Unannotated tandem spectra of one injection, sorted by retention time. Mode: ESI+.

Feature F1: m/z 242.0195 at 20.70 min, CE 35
59.016 6
59.967 6
70.079 5
70.994 6
106.984 7
137.839 6
151.977 12
174.956 8
194.987 23
195.988 100
200.956 8
203.833 6
212.998 22
213.989 14
213.998 78
217.969 10
218.966 49
219.004 45
236.013 7
236.947 18
236.968 14
237.015 37
242.020 7

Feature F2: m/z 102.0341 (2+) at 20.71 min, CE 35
51.604 3
54.515 3
56.966 38
58.066 8
59.061 6
60.056 3
60.958 100
67.511 10
73.949 3
74.061 15
74.097 22
75.713 3
76.516 7
78.141 3
78.969 4
78.997 4
79.018 54
88.024 24
90.526 4
91.998 3
97.008 62
99.532 3
106.151 3
120.024 12
120.033 3
167.273 3

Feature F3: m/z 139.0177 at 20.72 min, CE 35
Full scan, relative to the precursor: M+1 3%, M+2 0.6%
56.966 100
59.923 9
97.989 9
97.992 23
116.002 25
134.012 32
135.025 10

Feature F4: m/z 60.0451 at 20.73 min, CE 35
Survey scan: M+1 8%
60.045 100
60.064 15

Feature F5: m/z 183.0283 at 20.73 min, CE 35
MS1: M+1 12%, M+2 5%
110.071 2
118.986 4
134.999 2
135.992 3
136.000 4
136.996 78
153.010 3
154.010 4
155.007 100
160.012 30
178.023 49
183.028 4

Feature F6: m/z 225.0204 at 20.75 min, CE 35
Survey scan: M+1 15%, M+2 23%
96.081 16
116.989 3
134.999 65
139.123 3
153.009 63
158.015 68
175.992 4
176.025 100
179.005 5
181.031 9
199.042 11
201.963 4
202.022 4
208.181 10
215.008 12
215.021 5
219.973 2

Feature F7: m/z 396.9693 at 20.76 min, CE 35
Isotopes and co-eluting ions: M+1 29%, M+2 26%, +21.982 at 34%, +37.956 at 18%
82.877 9
126.050 8
144.934 8
192.990 27
211.000 27
214.867 100
216.006 21
326.886 25
370.897 20

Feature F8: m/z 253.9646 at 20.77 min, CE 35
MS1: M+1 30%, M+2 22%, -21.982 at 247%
59.000 3
64.975 3
80.104 3
81.884 3
124.054 3
187.002 4
212.206 3
212.938 94
220.895 9
230.949 100
248.947 36
253.965 15

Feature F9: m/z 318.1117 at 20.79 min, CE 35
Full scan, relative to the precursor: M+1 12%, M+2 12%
54.057 2
67.074 2
67.962 2
73.088 3
81.873 2
124.165 2
128.055 4
201.007 6
219.017 11
219.873 5
224.944 2
230.033 13
248.044 50
254.033 23
268.049 9
270.064 21
272.044 20
272.058 3
272.064 3
272.080 20
277.085 3
286.059 5
288.075 19
290.090 76
294.939 3
295.096 76
313.106 100
318.112 11

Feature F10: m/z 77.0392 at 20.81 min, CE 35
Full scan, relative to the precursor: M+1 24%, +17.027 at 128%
51.024 90
52.293 25
58.794 24
58.967 23
60.316 20
62.153 23
62.935 23
63.852 22
63.866 27
75.520 25
75.523 28
77.039 100

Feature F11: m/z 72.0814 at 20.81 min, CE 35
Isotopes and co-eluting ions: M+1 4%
53.039 1
55.055 15
57.058 5
72.081 100

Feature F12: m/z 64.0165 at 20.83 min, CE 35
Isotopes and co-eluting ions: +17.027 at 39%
50.683 83
50.936 85
52.139 79
56.453 94
61.573 100

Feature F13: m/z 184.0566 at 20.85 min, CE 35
64.015 4
71.883 5
72.082 4
100.025 9
100.058 4
117.051 41
118.035 27
119.987 8
126.170 5
135.061 39
136.046 36
136.996 30
137.997 85
143.030 10
143.049 10
154.010 5
155.007 36
156.008 100
160.012 6
161.013 25
161.041 56
161.059 13
178.023 11
179.024 47
179.051 24
184.057 5

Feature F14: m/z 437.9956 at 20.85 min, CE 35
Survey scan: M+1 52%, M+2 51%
55.082 21
89.073 21
108.982 21
141.928 24
274.959 100
330.385 24
360.338 25
406.366 24

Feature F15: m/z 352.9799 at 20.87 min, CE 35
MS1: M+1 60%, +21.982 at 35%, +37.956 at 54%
51.921 7
68.074 8
161.075 7
192.989 48
211.001 39
214.137 21
214.149 100
216.005 42
234.015 12
234.997 8
239.022 17
245.294 8
255.001 9
326.887 25

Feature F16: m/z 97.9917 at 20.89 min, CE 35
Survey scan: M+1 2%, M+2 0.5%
56.966 100

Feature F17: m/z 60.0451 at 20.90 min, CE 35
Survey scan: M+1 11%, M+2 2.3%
60.045 100
60.064 13

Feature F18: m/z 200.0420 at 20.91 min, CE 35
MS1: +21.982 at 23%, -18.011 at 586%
66.906 9
67.952 9
74.097 9
78.929 10
107.879 8
121.014 9
132.966 25
134.012 14
135.992 11
136.000 68
139.887 10
150.976 50
152.974 24
154.010 64
159.016 60
168.987 10
176.951 21
176.980 17
176.988 9
177.026 100
187.935 8
194.962 11
194.987 39
200.043 12

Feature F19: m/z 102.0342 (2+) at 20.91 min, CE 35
56.966 39
58.066 8
59.061 4
60.958 100
67.511 14
69.522 4
70.013 3
72.081 5
72.427 4
72.520 3
74.061 24
74.097 20
75.672 4
75.681 3
76.516 10
78.969 3
78.998 5
79.018 50
84.081 4
88.024 40
88.027 5
90.526 8
97.008 69
99.532 5
119.995 4
120.024 17
120.032 3
161.263 3

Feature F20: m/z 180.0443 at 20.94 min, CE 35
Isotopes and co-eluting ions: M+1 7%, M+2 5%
116.989 4
134.999 89
153.009 100
158.015 31
176.025 49

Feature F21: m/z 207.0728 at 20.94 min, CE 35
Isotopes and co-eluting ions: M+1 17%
100.025 28
143.030 100
147.845 17
161.041 51
198.971 41

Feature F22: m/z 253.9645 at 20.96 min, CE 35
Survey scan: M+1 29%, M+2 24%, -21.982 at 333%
55.956 3
62.948 3
80.892 3
113.126 3
169.853 3
203.969 3
212.938 94
230.949 100
248.947 41
253.965 13

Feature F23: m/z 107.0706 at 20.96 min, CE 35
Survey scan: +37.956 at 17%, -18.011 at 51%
66.031 69
73.085 65
91.055 100

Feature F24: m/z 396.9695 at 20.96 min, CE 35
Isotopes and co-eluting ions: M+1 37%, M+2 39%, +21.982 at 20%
75.899 10
192.989 15
211.000 23
214.111 100
214.124 45
214.254 13
216.006 28
234.016 20
252.025 11
262.892 13
326.887 13
370.897 12

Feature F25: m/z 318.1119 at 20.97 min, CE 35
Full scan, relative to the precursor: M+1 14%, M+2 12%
77.009 2
128.056 3
146.066 3
201.007 7
218.773 4
219.017 13
230.033 12
234.028 3
236.023 2
248.044 47
254.033 25
268.048 8
270.065 19
272.043 18
272.080 22
277.086 4
286.060 5
288.075 17
290.090 79
293.080 3
294.937 2
295.096 79
313.106 100
318.112 14

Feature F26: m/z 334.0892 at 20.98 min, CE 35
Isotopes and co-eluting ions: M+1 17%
53.953 2
56.993 2
77.042 2
169.018 2
216.984 3
234.994 4
252.036 2
270.047 5
286.042 11
288.057 100
301.995 3
304.053 10
306.068 67
311.074 12
313.904 2
325.271 2
329.084 7

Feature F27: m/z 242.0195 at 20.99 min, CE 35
61.990 6
95.020 8
95.038 7
103.122 6
107.983 6
151.977 11
174.994 11
192.954 11
194.987 11
195.988 100
210.964 10
212.997 19
213.989 14
213.999 94
218.004 8
218.967 42
219.004 45
222.013 7
231.224 6
236.947 22
236.968 16
237.015 44
242.019 7

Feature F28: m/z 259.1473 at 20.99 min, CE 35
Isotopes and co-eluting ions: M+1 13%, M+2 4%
70.067 21
71.049 17
73.104 22
151.163 18
209.967 28
212.976 100
212.988 42
217.159 22
218.860 84
235.992 43

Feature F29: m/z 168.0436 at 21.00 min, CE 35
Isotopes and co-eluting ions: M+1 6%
78.022 3
84.012 5
100.025 3
101.026 4
102.022 77
104.001 3
120.033 61
122.012 33
125.038 6
127.017 4
140.005 3
140.022 18
143.048 4
145.028 100
163.020 6
163.038 35
168.044 7

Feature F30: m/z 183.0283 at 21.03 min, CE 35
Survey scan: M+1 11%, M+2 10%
110.071 2
118.986 4
134.999 2
135.992 3
136.000 4
136.996 83
153.010 3
154.010 4
155.007 100
160.012 34
178.023 52
183.029 3

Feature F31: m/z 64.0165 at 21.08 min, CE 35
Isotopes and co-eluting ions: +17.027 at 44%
56.935 100

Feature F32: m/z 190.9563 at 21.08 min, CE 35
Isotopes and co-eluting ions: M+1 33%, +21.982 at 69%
50.023 3
78.960 3
117.074 4
142.018 4
156.994 3
172.946 3
183.916 3
190.956 100

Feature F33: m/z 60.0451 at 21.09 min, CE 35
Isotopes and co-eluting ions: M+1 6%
60.045 100
60.067 1
60.081 1

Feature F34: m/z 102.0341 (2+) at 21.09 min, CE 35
52.983 3
56.966 29
58.066 12
59.061 5
60.958 100
66.561 3
67.511 13
74.061 20
74.097 20
76.516 6
78.969 3
78.998 4
79.019 42
79.520 3
81.003 3
86.421 3
86.766 3
88.024 26
90.526 10
93.217 3
97.008 74
120.024 16
120.033 5
124.530 3
143.159 3
156.477 3
171.867 3
196.252 3

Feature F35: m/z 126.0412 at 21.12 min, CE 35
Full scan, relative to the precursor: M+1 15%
58.061 12
85.052 21
100.025 15
101.025 85
102.022 100
103.026 76
105.071 12
108.920 13
119.036 47
120.014 16
120.033 60
121.015 68
121.029 20
121.036 64

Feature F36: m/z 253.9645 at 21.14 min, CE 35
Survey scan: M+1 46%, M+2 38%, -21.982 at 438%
61.019 3
72.880 4
78.961 4
212.938 99
217.816 7
217.829 12
230.949 100
248.947 40
253.964 13

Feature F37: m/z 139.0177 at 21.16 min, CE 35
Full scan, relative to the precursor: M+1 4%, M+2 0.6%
56.966 100
97.992 27
116.002 18
134.013 29

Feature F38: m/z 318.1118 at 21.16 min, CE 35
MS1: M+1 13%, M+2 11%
146.066 2
201.007 5
219.017 10
220.232 5
230.033 12
234.028 2
248.044 40
254.033 25
268.049 10
270.064 20
272.043 15
272.080 16
277.086 3
286.059 7
288.075 14
290.090 72
293.080 3
295.096 75
313.106 100
318.112 11

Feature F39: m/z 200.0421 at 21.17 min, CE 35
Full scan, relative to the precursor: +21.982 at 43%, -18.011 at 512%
74.097 10
91.107 8
132.966 24
134.013 13
136.000 47
150.977 42
152.974 28
153.009 17
154.010 60
159.016 54
168.987 11
176.026 10
176.951 10
176.980 37
176.988 13
177.026 100
177.073 10
194.987 43
200.042 12

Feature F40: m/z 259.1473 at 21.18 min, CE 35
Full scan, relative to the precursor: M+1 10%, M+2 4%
54.062 19
72.875 23
76.039 21
78.016 18
109.868 22
158.967 19
177.999 21
189.223 21
209.968 23
212.976 100
212.989 54
217.159 23
218.848 100
230.964 28
235.992 72
253.978 31

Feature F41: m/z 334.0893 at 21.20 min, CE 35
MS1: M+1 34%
52.055 3
62.033 3
69.953 3
95.854 3
106.973 3
115.877 3
120.091 3
122.106 3
125.871 3
196.077 3
212.978 3
216.984 4
219.987 3
226.956 3
252.035 3
270.047 4
278.931 3
286.041 8
288.058 100
304.051 3
306.068 69
310.914 5
311.073 7
329.084 10

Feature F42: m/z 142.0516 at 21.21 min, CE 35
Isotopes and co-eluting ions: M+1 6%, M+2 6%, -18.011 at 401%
96.053 29
101.025 13
107.983 10
119.036 22
119.920 11
136.996 100

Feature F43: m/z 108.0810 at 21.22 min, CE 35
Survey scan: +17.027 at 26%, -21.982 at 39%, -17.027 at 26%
57.049 2
90.088 3
108.081 100

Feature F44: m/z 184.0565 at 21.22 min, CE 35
63.990 4
64.094 4
94.034 4
100.025 7
117.051 43
118.035 23
119.901 5
119.988 6
135.062 27
136.046 28
136.996 33
137.997 90
138.043 6
143.030 20
143.048 13
153.009 4
154.010 6
155.007 40
156.008 100
160.012 11
160.923 7
161.013 41
161.041 54
161.059 20
178.023 10
178.934 8
179.024 54
179.051 21

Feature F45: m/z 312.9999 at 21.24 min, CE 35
63.933 12
91.055 99
99.125 12
134.999 33
149.024 35
153.009 38
158.015 47
176.025 100
181.031 17
199.042 37
216.128 14
220.238 20
271.929 16
286.906 88
287.214 14
289.940 55
291.263 14
304.916 54
307.938 29

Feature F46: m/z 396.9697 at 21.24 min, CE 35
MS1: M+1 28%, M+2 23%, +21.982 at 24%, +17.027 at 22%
78.112 41
107.034 37
110.903 36
126.928 44
192.989 100
208.078 44
211.000 64
216.005 94
226.958 45
234.016 72
239.020 46
326.886 69
370.898 99
377.456 41

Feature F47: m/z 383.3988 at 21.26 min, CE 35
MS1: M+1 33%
79.006 29
82.996 23
111.040 31
218.982 100
235.981 28
266.957 66
282.935 34
290.924 35
308.935 41
335.324 28
339.029 25
370.323 31
374.716 28
379.689 40

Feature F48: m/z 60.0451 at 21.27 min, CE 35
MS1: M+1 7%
60.045 100
60.067 1
60.081 1

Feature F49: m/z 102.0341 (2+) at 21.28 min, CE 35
56.966 30
58.066 9
58.505 5
59.061 6
60.958 100
61.444 3
65.030 3
65.703 3
66.525 3
67.481 3
67.511 13
70.013 5
72.611 3
74.061 20
74.097 16
75.389 3
76.516 9
78.969 4
78.998 9
79.018 41
84.081 3
88.024 24
90.526 5
97.008 63
120.024 13
120.033 6
198.240 3
203.785 3

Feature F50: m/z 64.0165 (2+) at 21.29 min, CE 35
53.845 74
58.860 79
58.900 73
66.889 78
70.022 81
72.581 100
75.826 74
75.853 97
75.921 85
77.436 82
79.153 89
84.606 85
86.848 76
90.943 76
94.919 100
105.422 74
111.466 76
112.800 80

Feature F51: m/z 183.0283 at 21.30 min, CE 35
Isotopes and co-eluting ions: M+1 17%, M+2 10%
110.072 2
118.986 3
134.999 2
135.992 2
136.000 4
136.996 76
153.009 2
154.010 5
155.007 100
160.012 30
160.063 2
178.023 51
183.028 2

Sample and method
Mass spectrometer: Q Exactive
Treatment: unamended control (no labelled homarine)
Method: HILIC positive mode DDA
Time: 0 hours
Latitude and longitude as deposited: 48.15 N, 123.01 W
Setting: Puget Sound seawater, 8 m depth, summer
Material: marine particulate matter on filter
Dataset: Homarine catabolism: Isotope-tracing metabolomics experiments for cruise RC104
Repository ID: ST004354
